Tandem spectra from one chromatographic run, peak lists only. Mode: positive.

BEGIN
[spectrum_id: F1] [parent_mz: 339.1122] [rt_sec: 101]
105.0342 [90]
163.0772 [108]
198.9944 [48]
215.0281 [52]
233.0711 [50]
257.0653 [48]
258.9643 [134]
277.0363 [49]
279.0465 [39]
303.0504 [52]
305.0264 [50]
321.0602 [39]
337.1065 [999]
339.1141 [39]
END

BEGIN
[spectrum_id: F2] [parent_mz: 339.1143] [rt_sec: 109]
105.0347 [165]
163.0742 [82]
169.0508 [70]
198.9970 [50]
215.0238 [93]
215.0573 [51]
235.0498 [50]
258.9603 [77]
261.0279 [50]
277.0356 [64]
292.9034 [49]
308.9138 [42]
337.1070 [999]
339.1165 [68]
END

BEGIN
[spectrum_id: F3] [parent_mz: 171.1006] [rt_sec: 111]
68.9979 [119]
84.9595 [65]
97.0102 [77]
111.0084 [999]
124.0178 [51]
125.0230 [43]
126.0322 [274]
127.0059 [58]
127.0363 [85]
141.0557 [297]
142.0580 [70]
142.9885 [40]
152.9526 [42]
169.0499 [49]
END

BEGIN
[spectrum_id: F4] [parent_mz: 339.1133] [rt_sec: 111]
105.0353 [97]
163.0761 [88]
199.0282 [38]
215.0265 [58]
235.0475 [53]
237.0428 [40]
258.9618 [123]
259.0526 [34]
275.0464 [33]
294.9243 [31]
308.9125 [35]
323.0418 [42]
337.1065 [999]
339.1123 [63]
END

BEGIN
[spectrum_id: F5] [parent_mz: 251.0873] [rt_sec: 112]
105.0360 [42]
145.0157 [34]
174.9840 [67]
179.0023 [43]
184.9706 [39]
197.0125 [93]
198.9316 [92]
200.9473 [32]
201.0156 [36]
215.0250 [118]
216.9421 [174]
234.9169 [42]
234.9532 [999]
235.9511 [37]
END

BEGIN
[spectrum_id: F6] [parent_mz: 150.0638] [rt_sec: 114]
77.0389 [138]
95.0501 [199]
105.0052 [46]
105.0341 [999]
106.0395 [88]
END

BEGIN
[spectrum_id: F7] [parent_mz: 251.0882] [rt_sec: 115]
105.0330 [99]
110.9758 [44]
151.0434 [38]
179.0034 [56]
197.0134 [66]
198.9316 [126]
200.9469 [31]
201.0456 [34]
215.0214 [94]
216.9423 [181]
234.9527 [999]
235.9537 [35]
236.9524 [41]
248.9485 [36]
END

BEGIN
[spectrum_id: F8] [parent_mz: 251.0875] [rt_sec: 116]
105.0339 [94]
174.9846 [51]
184.9713 [55]
191.9423 [35]
197.0143 [52]
198.9343 [101]
201.0114 [39]
215.0253 [102]
216.9417 [178]
225.0033 [37]
225.0395 [41]
234.9527 [999]
235.9526 [45]
236.9529 [37]
END

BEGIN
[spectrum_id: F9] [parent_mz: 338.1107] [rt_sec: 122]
181.0493 [139]
197.0160 [280]
207.0480 [138]
215.0224 [175]
215.0653 [114]
235.0484 [177]
258.9652 [304]
276.9135 [165]
294.9191 [407]
296.9196 [173]
312.9304 [300]
313.9329 [129]
336.1847 [125]
338.1103 [999]
END

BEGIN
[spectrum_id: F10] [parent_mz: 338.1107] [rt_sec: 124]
137.0578 [137]
153.0562 [138]
197.0134 [234]
215.0236 [292]
217.0409 [106]
221.0703 [119]
258.9642 [267]
276.9073 [167]
276.9746 [117]
285.0661 [114]
294.9191 [449]
308.9119 [185]
312.9336 [430]
338.1118 [999]
END

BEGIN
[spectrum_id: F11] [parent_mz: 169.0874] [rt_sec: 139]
79.0531 [65]
84.9599 [999]
86.9583 [60]
91.0559 [52]
95.0853 [100]
97.0065 [55]
102.9713 [195]
105.0713 [51]
120.9809 [91]
123.0806 [96]
142.9840 [94]
147.0347 [52]
149.0614 [210]
151.0369 [57]
END

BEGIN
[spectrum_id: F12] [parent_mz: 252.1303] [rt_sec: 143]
108.0670 [72]
170.9684 [60]
174.9828 [79]
181.0537 [60]
191.0256 [70]
191.1596 [65]
198.9315 [91]
215.0241 [108]
216.9418 [124]
219.1511 [200]
234.9532 [999]
235.9543 [137]
237.1612 [80]
252.1290 [76]
END

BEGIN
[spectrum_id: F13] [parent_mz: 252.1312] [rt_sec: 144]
174.9815 [67]
191.1556 [118]
198.9311 [77]
201.0462 [100]
207.0592 [82]
215.0221 [71]
216.9430 [209]
219.1511 [302]
231.0587 [68]
234.9539 [999]
235.9534 [69]
236.9534 [80]
237.1621 [116]
252.1307 [94]
END

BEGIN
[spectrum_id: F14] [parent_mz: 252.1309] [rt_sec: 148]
98.9769 [84]
108.0668 [125]
116.9964 [78]
174.9830 [96]
191.1556 [266]
198.9328 [123]
201.0391 [89]
215.0256 [82]
216.9444 [229]
219.1506 [543]
234.9544 [999]
235.9562 [112]
237.1606 [341]
252.1328 [492]
END

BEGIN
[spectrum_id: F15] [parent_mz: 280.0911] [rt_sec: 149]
92.0499 [363]
98.9763 [97]
108.0452 [623]
122.0721 [83]
124.0875 [999]
125.0907 [81]
153.0571 [144]
154.0644 [92]
156.0125 [619]
169.0506 [80]
185.0827 [211]
186.0353 [165]
204.0452 [680]
213.1154 [231]
END

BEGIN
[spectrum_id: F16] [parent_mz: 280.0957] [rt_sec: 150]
92.0500 [390]
108.0450 [614]
109.0482 [58]
110.0607 [56]
122.0719 [94]
124.0879 [999]
125.0905 [84]
153.0561 [85]
156.0129 [453]
185.0828 [56]
186.0347 [135]
204.0458 [587]
205.0489 [57]
213.1153 [175]
END

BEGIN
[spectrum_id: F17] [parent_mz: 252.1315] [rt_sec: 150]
81.0704 [79]
84.9590 [76]
102.0913 [89]
107.0495 [84]
191.1575 [153]
216.9433 [136]
219.1496 [407]
234.9529 [999]
235.9569 [133]
236.9541 [91]
237.1635 [247]
239.0615 [82]
242.0443 [87]
252.1291 [540]
END

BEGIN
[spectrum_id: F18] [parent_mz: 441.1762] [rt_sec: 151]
185.0419 [49]
185.0814 [32]
202.0451 [42]
204.0763 [30]
229.0749 [31]
233.0797 [122]
234.0849 [21]
241.1438 [39]
251.1282 [40]
259.0815 [27]
279.1242 [30]
285.0973 [25]
337.2112 [21]
441.1760 [999]
END

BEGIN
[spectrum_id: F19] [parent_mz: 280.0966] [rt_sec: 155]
92.0500 [366]
95.0610 [55]
108.0452 [602]
109.0484 [47]
110.0605 [52]
122.0723 [87]
124.0881 [999]
125.0903 [89]
156.0130 [477]
157.0161 [46]
186.0351 [135]
204.0459 [589]
205.0486 [54]
213.1155 [185]
END

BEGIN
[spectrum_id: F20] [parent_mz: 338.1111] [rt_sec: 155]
183.0812 [296]
197.0139 [255]
199.0661 [322]
215.0246 [409]
217.0802 [379]
225.0470 [248]
237.0405 [348]
243.0553 [516]
261.0687 [420]
276.9117 [279]
279.0942 [279]
294.9212 [437]
312.9279 [601]
338.1129 [999]
END

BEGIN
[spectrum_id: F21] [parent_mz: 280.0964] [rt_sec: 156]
92.0500 [369]
95.0614 [50]
108.0452 [607]
109.0478 [48]
110.0610 [66]
122.0720 [81]
124.0880 [999]
125.0910 [90]
156.0132 [428]
157.0157 [47]
186.0349 [128]
204.0458 [537]
205.0488 [53]
213.1156 [183]
END

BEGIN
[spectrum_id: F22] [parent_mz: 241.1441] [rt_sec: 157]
105.0345 [485]
126.0564 [368]
163.0767 [124]
171.0363 [120]
179.0372 [122]
181.0538 [108]
197.0485 [114]
199.0662 [370]
215.0232 [126]
217.0766 [561]
225.0477 [141]
235.0861 [143]
239.1277 [114]
241.1429 [999]
END

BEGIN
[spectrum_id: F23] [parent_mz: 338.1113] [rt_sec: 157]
105.0347 [231]
119.0855 [224]
123.0462 [254]
152.0622 [226]
209.0779 [210]
215.0246 [381]
217.0772 [727]
243.0561 [451]
258.9660 [297]
261.0653 [285]
294.9221 [413]
295.9211 [227]
312.9294 [206]
338.1120 [999]
END

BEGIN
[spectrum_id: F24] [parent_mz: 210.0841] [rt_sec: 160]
84.9593 [138]
95.0513 [130]
105.0351 [912]
106.0364 [155]
133.9816 [127]
138.9634 [139]
149.0613 [693]
151.0633 [421]
156.9760 [468]
158.9918 [140]
174.9873 [999]
176.9837 [115]
184.9711 [237]
208.1358 [266]
END

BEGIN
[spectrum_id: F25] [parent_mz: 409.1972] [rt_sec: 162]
124.0408 [27]
230.1432 [31]
235.0944 [26]
237.0305 [27]
237.1269 [25]
261.0711 [35]
343.1475 [24]
347.1745 [66]
370.8918 [44]
391.1990 [700]
392.2038 [174]
406.2166 [25]
407.1930 [613]
409.1949 [999]
END

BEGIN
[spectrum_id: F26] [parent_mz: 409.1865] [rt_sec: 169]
241.0383 [34]
349.1876 [288]
350.1880 [27]
407.1931 [999]
409.1887 [131]
END

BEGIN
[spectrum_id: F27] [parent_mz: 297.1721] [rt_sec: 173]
102.0924 [86]
149.0623 [73]
160.9924 [82]
181.0520 [87]
197.0157 [127]
209.0456 [70]
215.0248 [142]
237.0382 [95]
258.9657 [112]
261.1620 [110]
279.1729 [245]
295.1182 [69]
295.1553 [100]
297.1724 [999]
END

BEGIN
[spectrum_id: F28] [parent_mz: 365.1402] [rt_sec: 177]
105.0358 [82]
137.0618 [62]
157.0894 [72]
163.0776 [87]
189.0884 [74]
213.0462 [105]
231.0564 [335]
247.0868 [59]
249.0669 [360]
287.0793 [61]
349.1677 [111]
363.1482 [96]
363.1837 [89]
365.1410 [999]
END

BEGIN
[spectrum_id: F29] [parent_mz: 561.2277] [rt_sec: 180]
213.0460 [123]
231.0569 [513]
232.0605 [41]
249.0678 [907]
250.0721 [95]
267.0788 [22]
289.0632 [20]
337.1072 [93]
387.1374 [999]
388.1409 [174]
389.1516 [42]
405.1479 [51]
END

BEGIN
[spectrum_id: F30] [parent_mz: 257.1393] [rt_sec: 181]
105.0347 [262]
123.0806 [118]
181.0574 [176]
197.0160 [194]
199.0667 [359]
215.0272 [189]
215.0618 [115]
217.0781 [999]
231.0574 [117]
233.0736 [173]
234.9551 [289]
235.0885 [640]
252.9628 [131]
257.1393 [240]
END

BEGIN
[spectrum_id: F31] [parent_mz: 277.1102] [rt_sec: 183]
105.0360 [154]
181.0488 [116]
185.0523 [138]
198.9304 [117]
203.0610 [112]
215.0262 [144]
215.0641 [145]
216.9454 [109]
217.0762 [379]
233.0760 [113]
234.9543 [999]
235.0886 [235]
252.9676 [326]
277.1081 [161]
END

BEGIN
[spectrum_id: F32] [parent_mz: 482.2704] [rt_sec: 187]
151.0406 [69]
165.0918 [71]
205.0885 [174]
207.1074 [77]
227.1286 [181]
233.0710 [74]
267.1593 [168]
275.0926 [92]
277.1039 [71]
279.1250 [192]
281.1400 [999]
282.1436 [102]
283.1552 [127]
482.2705 [932]
END

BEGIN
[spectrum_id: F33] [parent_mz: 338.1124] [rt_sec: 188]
98.9754 [320]
105.0348 [284]
167.0731 [274]
181.0522 [814]
215.0254 [417]
215.0582 [284]
233.0732 [357]
258.9648 [303]
292.1968 [320]
294.9225 [348]
312.9312 [296]
319.2054 [259]
336.1484 [309]
338.1116 [999]
END

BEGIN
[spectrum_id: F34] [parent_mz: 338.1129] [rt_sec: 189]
149.1050 [236]
167.0748 [208]
215.0246 [337]
234.0882 [245]
241.0079 [276]
255.0928 [215]
258.9650 [301]
259.0155 [340]
294.9218 [296]
312.9313 [209]
320.1619 [242]
336.1510 [378]
336.1826 [258]
338.1148 [999]
END

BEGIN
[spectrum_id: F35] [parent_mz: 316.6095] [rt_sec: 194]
98.9772 [151]
105.0352 [394]
116.9886 [71]
128.9867 [80]
146.9988 [65]
149.0618 [999]
150.0664 [97]
159.0827 [81]
167.0728 [130]
181.0510 [77]
187.0780 [113]
229.0780 [92]
247.0885 [126]
249.1157 [159]
END

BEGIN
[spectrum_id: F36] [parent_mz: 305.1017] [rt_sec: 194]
98.9759 [182]
137.0614 [193]
167.0711 [302]
181.0527 [999]
182.0569 [457]
211.0670 [190]
217.0786 [247]
229.0777 [348]
231.0940 [377]
237.0304 [263]
247.0885 [736]
249.1157 [340]
275.0861 [187]
289.1474 [194]
END

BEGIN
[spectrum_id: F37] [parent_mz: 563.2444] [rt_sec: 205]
227.0631 [45]
245.0731 [154]
247.0974 [45]
263.0841 [235]
264.0883 [29]
267.1612 [67]
285.1342 [26]
301.1004 [397]
302.1041 [57]
319.1112 [999]
320.1152 [146]
321.1224 [29]
337.1125 [24]
563.2440 [69]
END

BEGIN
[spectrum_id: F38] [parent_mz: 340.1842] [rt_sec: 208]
105.0356 [999]
137.0621 [265]
163.0785 [796]
167.0751 [212]
181.0515 [262]
227.0626 [468]
245.0732 [685]
263.0850 [416]
321.2289 [190]
323.1865 [252]
337.1710 [186]
338.1101 [558]
338.1680 [600]
338.2092 [183]
END

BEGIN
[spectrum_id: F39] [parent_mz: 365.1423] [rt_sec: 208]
105.0366 [122]
149.0616 [162]
211.0974 [159]
227.0613 [161]
245.0758 [436]
251.0925 [117]
251.1272 [102]
263.0836 [426]
345.1855 [151]
349.1674 [174]
349.2030 [390]
363.1458 [196]
363.1845 [355]
365.1462 [999]
END

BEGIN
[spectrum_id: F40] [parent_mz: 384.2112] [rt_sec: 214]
89.0608 [69]
107.0508 [143]
133.0882 [75]
163.0299 [65]
177.1168 [64]
207.0548 [50]
233.0723 [67]
251.0845 [120]
277.0995 [64]
359.6855 [56]
381.1987 [89]
381.7048 [264]
382.2043 [143]
384.2114 [999]
END

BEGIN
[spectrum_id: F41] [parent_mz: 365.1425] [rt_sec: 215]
107.0506 [112]
167.0715 [38]
219.0822 [55]
233.0954 [123]
247.1104 [68]
251.1305 [71]
283.0863 [54]
301.1024 [95]
345.1870 [333]
346.1914 [73]
347.1926 [83]
349.2092 [58]
363.1954 [999]
365.1421 [294]
END

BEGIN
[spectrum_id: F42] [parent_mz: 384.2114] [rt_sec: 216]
107.0508 [743]
108.0548 [159]
158.9993 [183]
181.0517 [225]
231.0941 [233]
249.1053 [272]
251.0836 [175]
301.1010 [161]
365.1983 [245]
381.2302 [207]
381.7041 [237]
382.2028 [356]
382.2345 [465]
384.2123 [999]
END

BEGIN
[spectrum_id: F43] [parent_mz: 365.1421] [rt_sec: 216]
107.0506 [47]
207.1028 [41]
233.0961 [130]
247.1098 [52]
257.1102 [64]
265.1463 [53]
283.0902 [42]
301.0990 [98]
345.1871 [431]
346.1893 [72]
347.1926 [82]
349.2055 [86]
363.1971 [999]
365.1434 [306]
END

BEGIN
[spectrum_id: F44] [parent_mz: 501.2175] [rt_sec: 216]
233.0797 [59]
247.0837 [63]
261.1133 [210]
263.1328 [96]
265.1464 [81]
283.1570 [93]
291.1255 [203]
292.1274 [57]
301.1054 [89]
319.1144 [54]
499.2030 [205]
499.2538 [95]
499.2910 [66]
501.2190 [999]
END

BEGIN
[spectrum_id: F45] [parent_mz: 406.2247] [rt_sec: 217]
89.0613 [59]
133.0878 [72]
177.1129 [58]
207.0595 [46]
218.1028 [46]
225.1527 [57]
233.0786 [39]
251.0844 [68]
277.1006 [51]
391.2144 [42]
403.2162 [141]
403.7188 [209]
404.2168 [90]
406.2245 [999]
END

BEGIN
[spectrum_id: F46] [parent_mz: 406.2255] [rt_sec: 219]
89.0619 [130]
105.0350 [261]
133.0885 [146]
149.0612 [121]
179.0047 [110]
197.0161 [94]
215.0257 [126]
233.0813 [226]
267.0581 [114]
277.1011 [134]
285.0697 [127]
403.2183 [165]
403.7202 [264]
406.2260 [999]
END

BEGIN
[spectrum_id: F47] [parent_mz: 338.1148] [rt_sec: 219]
105.0353 [999]
106.0390 [197]
149.0625 [185]
163.0313 [259]
179.0054 [302]
181.0420 [174]
197.0161 [522]
215.0267 [808]
216.0298 [173]
230.0747 [603]
231.0775 [205]
267.0597 [372]
285.0698 [480]
286.0736 [210]
END

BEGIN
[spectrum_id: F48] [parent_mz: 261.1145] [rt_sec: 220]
77.0412 [77]
95.0506 [68]
105.0354 [655]
132.0837 [82]
145.0203 [115]
149.0637 [162]
160.9943 [177]
163.0310 [197]
179.0051 [403]
181.0417 [102]
197.0158 [722]
215.0267 [999]
216.0301 [78]
233.0370 [68]
END

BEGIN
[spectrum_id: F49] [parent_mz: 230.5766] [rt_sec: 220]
77.0404 [89]
95.0505 [104]
105.0361 [765]
106.0395 [78]
117.0036 [48]
149.0626 [230]
160.9947 [205]
163.0309 [81]
179.0055 [464]
180.0085 [42]
197.0165 [772]
198.0194 [63]
215.0271 [999]
216.0305 [93]
END

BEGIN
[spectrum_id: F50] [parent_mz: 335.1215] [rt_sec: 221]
105.0355 [816]
145.0204 [92]
149.0624 [178]
160.9946 [111]
163.0311 [210]
179.0056 [249]
181.0421 [133]
197.0162 [414]
207.0580 [150]
215.0272 [569]
225.0691 [94]
230.0749 [999]
267.0595 [370]
285.0701 [503]
END

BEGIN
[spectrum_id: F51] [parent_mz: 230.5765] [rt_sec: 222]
77.0400 [93]
95.0509 [112]
105.0360 [737]
106.0399 [69]
117.0036 [43]
149.0626 [222]
160.9942 [210]
163.0306 [74]
179.0053 [433]
180.0086 [41]
197.0162 [753]
198.0196 [69]
215.0269 [999]
216.0306 [95]
END

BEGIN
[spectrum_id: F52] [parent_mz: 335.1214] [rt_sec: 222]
105.0354 [910]
145.0200 [90]
149.0625 [200]
160.9943 [115]
163.0313 [213]
179.0055 [271]
181.0423 [160]
197.0163 [432]
207.0583 [151]
215.0271 [627]
225.0689 [96]
230.0751 [999]
267.0593 [378]
285.0703 [512]
END

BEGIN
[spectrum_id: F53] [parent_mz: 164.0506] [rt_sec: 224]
56.9674 [103]
70.9811 [46]
77.0402 [263]
84.9613 [91]
91.0553 [49]
95.0506 [307]
98.9777 [54]
100.9929 [116]
105.0364 [999]
106.0400 [58]
119.0031 [210]
137.0147 [55]
145.0193 [71]
161.0135 [45]
END

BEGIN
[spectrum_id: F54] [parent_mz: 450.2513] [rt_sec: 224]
89.0609 [70]
133.0891 [49]
177.1178 [32]
181.0532 [36]
233.0793 [61]
247.0892 [33]
251.0844 [34]
277.1001 [34]
301.1017 [54]
425.2311 [37]
447.2443 [268]
447.7452 [157]
448.2456 [93]
450.2528 [999]
END

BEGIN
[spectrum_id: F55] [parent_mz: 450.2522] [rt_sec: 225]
89.0619 [87]
133.0864 [83]
181.0512 [66]
233.0824 [81]
251.0852 [66]
267.1588 [63]
275.1219 [53]
277.1002 [70]
289.1072 [54]
301.1015 [152]
447.2427 [343]
447.7450 [180]
448.2448 [81]
450.2522 [999]
END

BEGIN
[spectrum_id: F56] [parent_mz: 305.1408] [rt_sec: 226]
97.0661 [62]
107.0848 [67]
111.0451 [62]
135.0075 [55]
163.1157 [92]
181.1262 [123]
215.0272 [64]
217.0831 [115]
229.0796 [61]
235.0951 [73]
285.1281 [58]
301.0996 [78]
303.1250 [113]
305.1412 [999]
END

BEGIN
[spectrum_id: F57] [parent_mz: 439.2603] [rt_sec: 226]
231.1045 [272]
233.0824 [997]
234.0860 [78]
247.0916 [119]
257.0706 [59]
257.1093 [75]
265.0820 [52]
267.1047 [50]
283.0923 [94]
285.1229 [62]
301.1017 [362]
319.1121 [161]
436.2456 [111]
437.2584 [999]
END

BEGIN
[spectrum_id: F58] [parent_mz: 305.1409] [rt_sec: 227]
97.0669 [66]
98.9880 [58]
105.0353 [57]
163.1140 [54]
181.1283 [66]
199.0670 [67]
217.0799 [108]
229.0791 [73]
235.0942 [102]
245.0737 [112]
263.0835 [102]
301.0997 [54]
303.1264 [136]
305.1421 [999]
END

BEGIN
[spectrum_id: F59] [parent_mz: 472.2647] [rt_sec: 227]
133.0880 [48]
144.0793 [34]
177.1166 [33]
233.0807 [101]
261.1130 [79]
263.1312 [39]
265.1459 [94]
267.1628 [44]
277.1047 [40]
333.1273 [30]
469.2589 [206]
469.7600 [129]
470.2577 [58]
472.2650 [999]
END

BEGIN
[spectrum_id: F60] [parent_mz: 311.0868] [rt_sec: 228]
92.0509 [222]
108.0461 [402]
127.0522 [38]
141.0555 [38]
154.0638 [126]
155.0712 [86]
156.0145 [460]
156.0799 [999]
157.0828 [69]
173.0615 [93]
218.0271 [88]
230.0842 [51]
245.1081 [135]
311.0871 [208]
END

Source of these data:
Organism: Homo sapiens
Mass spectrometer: impact
Study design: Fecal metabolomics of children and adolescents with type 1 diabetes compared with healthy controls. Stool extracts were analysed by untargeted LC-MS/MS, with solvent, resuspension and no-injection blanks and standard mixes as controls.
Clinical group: healthy
Extract: methanol-water (1:1)
Method: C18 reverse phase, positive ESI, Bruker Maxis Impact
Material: feces
Project: SEED Grants - - Fecal
